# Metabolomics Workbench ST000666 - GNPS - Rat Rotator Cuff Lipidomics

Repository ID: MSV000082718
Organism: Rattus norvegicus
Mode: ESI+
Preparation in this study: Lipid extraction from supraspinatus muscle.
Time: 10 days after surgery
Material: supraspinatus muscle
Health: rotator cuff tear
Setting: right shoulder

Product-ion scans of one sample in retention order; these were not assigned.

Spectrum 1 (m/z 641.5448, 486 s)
Large (> 40 %): [629.603]
Medium (10–40 %): [629.530	606.543	604.535	263.256	262.252]
Small (≤ 10 %): [611.593	611.544	603.537	387.290	343.311	313.252	265.272	264.267]

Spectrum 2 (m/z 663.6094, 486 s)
Large (> 40 %): [646.546	628.601]
Medium (10–40 %): [646.608	610.591	342.308	341.305	264.268	262.254]
Small (≤ 10 %): [629.606	629.557	628.533	362.277	361.274	288.241	287.238	280.262	269.225	250.254]

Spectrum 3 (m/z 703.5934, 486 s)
Large (> 40 %): [667.523]
Medium (10–40 %): [684.527	684.200	667.643	663.572	628.605	429.092]
Small (≤ 10 %): [703.597	683.522	663.450	646.552	628.534	359.029	355.072	341.305	341.020	184.072]

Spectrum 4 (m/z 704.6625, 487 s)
Large (> 40 %): [704.666]
Medium (10–40 %): [667.526	59.063]
Small (≤ 10 %): [702.437	684.524	684.201	683.523	667.644	663.574	646.614	628.602	610.589	429.087	384.324	359.029	313.273	262.252	184.073]

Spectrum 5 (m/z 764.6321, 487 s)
Large (> 40 %): [764.631	704.666]
Medium (10–40 %): [491.371]
Small (≤ 10 %): [704.569	667.524	628.604	575.506	467.370	385.272	282.280	184.073]

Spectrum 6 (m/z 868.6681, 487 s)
Large (> 40 %): [868.677]
Medium (10–40 %): [764.625	704.667	184.073]
Small (≤ 10 %): [810.602	704.566	623.509	579.537	575.506	491.373	467.373	385.276	282.279]

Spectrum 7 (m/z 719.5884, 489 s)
Large (> 40 %): [719.582	683.524	628.600]
Medium (10–40 %): [688.614	688.586	671.567	653.553	387.290	341.306	262.253	59.064]
Small (≤ 10 %): [688.202	659.490	628.532	618.599	610.588	598.591	593.551	367.322	319.187	313.252	264.268]

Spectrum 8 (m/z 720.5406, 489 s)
Large (> 40 %): [688.581	683.523	671.565	628.601]
Medium (10–40 %): [688.618	659.485	653.551	579.533	387.290	341.303	319.192	262.254	184.074	59.065]
Small (≤ 10 %): [683.610	618.594	610.582	604.530	375.218	337.203	331.269	264.272]

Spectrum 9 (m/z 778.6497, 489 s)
Large (> 40 %): [720.578	719.575	683.523]
Medium (10–40 %): [778.652	719.525	688.618	688.578	671.566	637.546	628.600	579.536	392.288	387.288	341.308	184.075]
Small (≤ 10 %): [743.619	719.624	683.474	659.467	628.548	605.549	367.320]

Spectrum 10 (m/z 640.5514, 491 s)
Large (> 40 %): [631.618	631.526]
Medium (10–40 %): [622.608	605.539	265.271	264.268]
Small (≤ 10 %): [640.551	604.595	339.283]

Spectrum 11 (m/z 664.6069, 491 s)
Large (> 40 %): [629.548]
Medium (10–40 %): [647.557	646.612	640.621	631.619	631.530	622.610	367.320	363.288	341.304	337.273]
Small (≤ 10 %): [640.551	628.598	605.538	365.305	339.288	264.269]

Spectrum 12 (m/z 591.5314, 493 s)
Large (> 40 %): [591.538]
Medium (10–40 %): [264.272]
Small (≤ 10 %): [573.583	533.349	533.325	397.074	283.279	282.273	265.270	251.257	250.250	135.117	121.100	71.087	59.065]

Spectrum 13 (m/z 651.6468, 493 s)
Large (> 40 %): [648.626]
Medium (10–40 %): [651.652	630.618	618.618	591.533	264.269]
Small (≤ 10 %): [282.279	252.268]

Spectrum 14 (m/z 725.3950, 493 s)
Large (> 40 %): [648.626]
Medium (10–40 %): [725.401	651.650	651.534	630.618	618.616	591.533	264.271]
Small (≤ 10 %): [665.009	648.557	626.581	591.596	282.281	252.269]

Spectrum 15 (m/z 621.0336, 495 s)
Large (> 40 %): [621.036	616.604	616.178]
Medium (10–40 %): [603.033	557.161	445.023	264.268	262.253	250.255]
Small (≤ 10 %): [616.255	598.604	598.580	557.338	427.012	342.913	324.901	282.292	280.260	268.266	264.282	232.985	146.873]

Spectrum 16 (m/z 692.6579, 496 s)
Large (> 40 %): [616.604]
Medium (10–40 %): [692.667	634.628	634.502	621.046	616.174	603.032	598.593	445.018	264.269	262.254	250.252]
Small (≤ 10 %): [657.580	586.598	577.516	427.014	354.379	342.922	280.269	268.264	262.269	59.064]

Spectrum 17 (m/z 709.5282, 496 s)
Large (> 40 %): [704.579	407.314]
Medium (10–40 %): [709.536	687.554	599.500]
Small (≤ 10 %): [692.664	634.521	621.037	616.601	409.330	405.304]

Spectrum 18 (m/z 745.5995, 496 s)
Large (> 40 %): [745.602	709.537	704.579]
Medium (10–40 %): [687.552	616.600	599.504	409.332	407.315]
Small (≤ 10 %): [692.624	669.562	634.536	621.043	604.551	604.528	405.300	184.071	59.064]

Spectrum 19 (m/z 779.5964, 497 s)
Large (> 40 %): [779.598	773.646	632.635]
Medium (10–40 %): [755.638	704.584	614.623]
Small (≤ 10 %): [773.532	745.603	709.538	655.617	599.500	392.392	387.292	264.269	183.065]

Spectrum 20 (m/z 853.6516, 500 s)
Large (> 40 %): [837.682	778.607]
Medium (10–40 %): [794.579	654.613]
Small (≤ 10 %): [659.520]

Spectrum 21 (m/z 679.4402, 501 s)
Large (> 40 %): [669.659	669.539	654.564	651.646]
Medium (10–40 %): [623.365	577.517	567.302	549.484	511.244	381.301	355.282]
Small (≤ 10 %): [650.646	633.642	455.175	385.387	384.393	383.315	285.299	284.299	267.287	266.289]

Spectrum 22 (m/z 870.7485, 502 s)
Large (> 40 %): [870.747	794.685]
Medium (10–40 %): [812.690	632.631]
Small (≤ 10 %): [812.613	650.643	614.622	264.268	184.073	59.064]

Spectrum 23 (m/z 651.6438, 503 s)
Large (> 40 %): [632.629	619.524]
Medium (10–40 %): [633.629	265.273	264.268]
Small (≤ 10 %): [651.643	632.575	614.621	313.275	282.275	266.274]

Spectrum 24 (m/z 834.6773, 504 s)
Large (> 40 %): [834.674]
Medium (10–40 %): [795.686	670.608]
Small (≤ 10 %): [832.029	795.604	728.575	632.634	615.626	383.314	265.272	264.269	184.072]

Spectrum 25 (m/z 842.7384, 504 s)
Large (> 40 %): [834.676]
Medium (10–40 %): [195.035]
Small (≤ 10 %): [824.694	795.678	670.609	662.645	184.073]

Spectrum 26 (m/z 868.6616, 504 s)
Large (> 40 %): [844.674]
Medium (10–40 %): [868.673	842.711	834.676	184.072]
Small (≤ 10 %): [842.656	834.604	824.697	810.598	786.607]

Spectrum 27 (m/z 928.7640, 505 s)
Large (> 40 %): [868.673	844.676]
Medium (10–40 %): [893.717	842.714	834.675	631.482	613.478	599.500]
Small (≤ 10 %): [911.720	875.700	868.736	834.616	811.641	810.595	630.480	629.474	601.514	531.402	491.369	184.072]

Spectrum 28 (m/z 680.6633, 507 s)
Large (> 40 %): [680.657	575.502	407.315	383.316	381.300]
Medium (10–40 %): [603.533	409.330	379.283]
Small (≤ 10 %): [678.434	663.554	645.594	645.546	604.601	547.472	435.347	265.253	263.236	59.064]

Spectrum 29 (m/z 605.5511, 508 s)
Large (> 40 %): [605.552	264.269]
Medium (10–40 %): [265.271]
Small (≤ 10 %): [587.594	586.589	283.282	282.279	252.269	217.017]

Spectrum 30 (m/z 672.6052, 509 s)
Large (> 40 %): [672.608	630.616	264.268]
Medium (10–40 %): [648.627	612.606	387.288	282.278]
Small (≤ 10 %): [655.561	644.593	600.602	262.253	252.267]

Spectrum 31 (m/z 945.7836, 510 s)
Large (> 40 %): [945.785	851.697	829.714]
Medium (10–40 %): [792.623	668.628]
Small (≤ 10 %): [793.606]

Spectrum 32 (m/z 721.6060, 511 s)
Large (> 40 %): [721.606	671.611]
Medium (10–40 %): [671.544	59.063]
Small (≤ 10 %): [670.606	631.565]

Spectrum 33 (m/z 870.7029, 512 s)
Large (> 40 %): [794.615]
Medium (10–40 %): [793.611	730.560	197.080	184.073	59.063]
Small (≤ 10 %): [867.930	852.667	812.646	762.588	729.560	676.624	237.112	235.096]

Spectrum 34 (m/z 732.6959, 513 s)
Large (> 40 %): [685.536]
Medium (10–40 %): [732.694]
Small (≤ 10 %): [407.313	184.072]

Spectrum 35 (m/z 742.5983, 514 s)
Large (> 40 %): [742.589	732.572	685.536]
Medium (10–40 %): [732.694	397.330	184.073]
Small (≤ 10 %): [732.639	627.525	601.516	597.480	575.503	469.337	435.350	407.318	395.350]

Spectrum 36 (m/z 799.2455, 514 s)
Large (> 40 %): [799.246	756.609	411.046	217.018]
Medium (10–40 %): [742.586	605.074	587.055	435.346]
Small (≤ 10 %): [781.080	739.587	732.701	685.537	671.616	623.505	409.329	393.038	59.064]

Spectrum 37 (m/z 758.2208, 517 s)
Large (> 40 %): [758.218	747.613]
Medium (10–40 %): [711.549	503.105	184.072]
Small (≤ 10 %): [429.087	415.033	359.027	355.069	299.062	281.050]

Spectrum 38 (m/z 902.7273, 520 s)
Large (> 40 %): [782.567	629.477	605.477	575.502]
Medium (10–40 %): [885.718	293.211]
Small (≤ 10 %): [867.704	631.491	603.534	603.462	184.072]

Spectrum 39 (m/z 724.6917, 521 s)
Large (> 40 %): [694.680]
Medium (10–40 %): [694.598	579.536	575.504	421.331	397.330]
Small (≤ 10 %): [724.691	618.617	589.516	407.314	395.317]

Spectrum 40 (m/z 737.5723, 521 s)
Large (> 40 %): [737.569	694.682]
Medium (10–40 %): [724.694	724.540	694.595	579.535]
Small (≤ 10 %): [724.617	702.579	694.633	658.620	642.633	618.614	589.513	575.501	436.337	421.333	418.335	409.327	407.318	397.330	361.271]

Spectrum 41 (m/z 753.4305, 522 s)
Large (> 40 %): [753.426	737.571]
Medium (10–40 %): [694.681	694.591]
Small (≤ 10 %): [737.674	724.698	724.572	579.528	575.508]

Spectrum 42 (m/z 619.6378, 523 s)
Large (> 40 %): [264.269]
Medium (10–40 %): [600.607	599.501	597.489	282.279	265.271]
Small (≤ 10 %): [601.609	252.268	250.252]

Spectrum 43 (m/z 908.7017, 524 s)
Large (> 40 %): [908.707	699.551]
Medium (10–40 %): [699.499	658.609]
Small (≤ 10 %): [891.707	873.744	873.708	749.627	699.664	674.581	617.505	613.484	611.471	601.516	599.499	597.483	579.530	578.517	389.309]

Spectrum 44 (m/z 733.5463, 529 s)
Large (> 40 %): [727.564]
Medium (10–40 %): [197.081]
Small (≤ 10 %): [709.554	411.345]

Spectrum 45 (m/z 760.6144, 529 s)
Large (> 40 %): [733.599	727.562	184.073]
Small (≤ 10 %): [758.170	600.509	412.349	411.345]

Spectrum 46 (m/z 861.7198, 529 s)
Large (> 40 %): [760.580]
Medium (10–40 %): [861.720	797.635]
Small (≤ 10 %): [605.477	184.073]

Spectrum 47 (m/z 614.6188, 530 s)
Large (> 40 %): [573.485]
Medium (10–40 %): [614.623	264.268]

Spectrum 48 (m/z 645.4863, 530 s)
Large (> 40 %): [573.483]
Medium (10–40 %): [645.488	614.623	264.267]
Small (≤ 10 %): [614.478	197.080]

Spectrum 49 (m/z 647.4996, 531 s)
Large (> 40 %): [647.499	573.487]
Medium (10–40 %): [645.484	614.620	264.270]
Small (≤ 10 %): [645.626	645.573	645.442	614.482	610.575	197.080]

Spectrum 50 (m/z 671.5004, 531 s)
Large (> 40 %): [647.501	573.486]
Medium (10–40 %): [645.493	614.616]
Small (≤ 10 %): [671.501	647.382	264.269	197.081]

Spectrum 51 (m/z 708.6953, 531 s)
Large (> 40 %): [708.689]
Medium (10–40 %): [687.552	603.534	575.503	409.332	59.064]
Small (≤ 10 %): [706.460	691.586	650.643	647.505	632.632	573.490	437.363	435.347	411.346	381.299	265.253	264.270]

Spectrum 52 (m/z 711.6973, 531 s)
Large (> 40 %): [708.697	603.532	409.331]
Medium (10–40 %): [711.706	708.608	575.502	435.348	411.345]
Small (≤ 10 %): [632.632	437.363	381.298	265.251	264.269	59.064]

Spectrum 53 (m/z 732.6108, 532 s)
Large (> 40 %): [732.612]
Medium (10–40 %): [723.621	708.695	411.346	184.074]
Small (≤ 10 %): [715.585	711.707	711.622	708.610	632.632	627.534	606.543	603.531	575.504	459.344	435.346	431.314	409.332	341.306	287.237	269.226	203.179]

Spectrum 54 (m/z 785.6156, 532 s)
Large (> 40 %): [749.631	749.546]
Medium (10–40 %): [732.614	184.073]
Small (≤ 10 %): [411.348	185.076	59.064]

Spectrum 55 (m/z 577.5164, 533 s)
Large (> 40 %): [577.516	575.496	429.372]
Small (≤ 10 %): [575.600	575.426	411.365	383.367	371.050	263.237	205.125	165.091]

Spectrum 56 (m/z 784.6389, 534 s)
Large (> 40 %): [782.567]
Medium (10–40 %): [784.638	184.073]
Small (≤ 10 %): [744.586	649.514	599.501	597.488]

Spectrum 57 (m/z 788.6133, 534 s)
Large (> 40 %): [788.611	784.579	782.568]
Medium (10–40 %): [184.073]
Small (≤ 10 %): [767.615	599.505	597.482	463.382]

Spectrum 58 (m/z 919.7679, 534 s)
Large (> 40 %): [919.763	843.728]
Medium (10–40 %): [788.608	184.073]
Small (≤ 10 %): [784.578	782.565]

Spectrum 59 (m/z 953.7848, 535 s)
Large (> 40 %): [953.781	951.774]
Medium (10–40 %): [919.761	843.729]

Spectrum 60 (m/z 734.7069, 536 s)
Large (> 40 %): [672.626	601.518	437.362	435.345]
Medium (10–40 %): [734.709	717.596	658.651	629.549	407.315]
Small (≤ 10 %): [676.657	676.553	632.633	616.175	573.487	463.376	409.330	264.268	263.237	184.073]
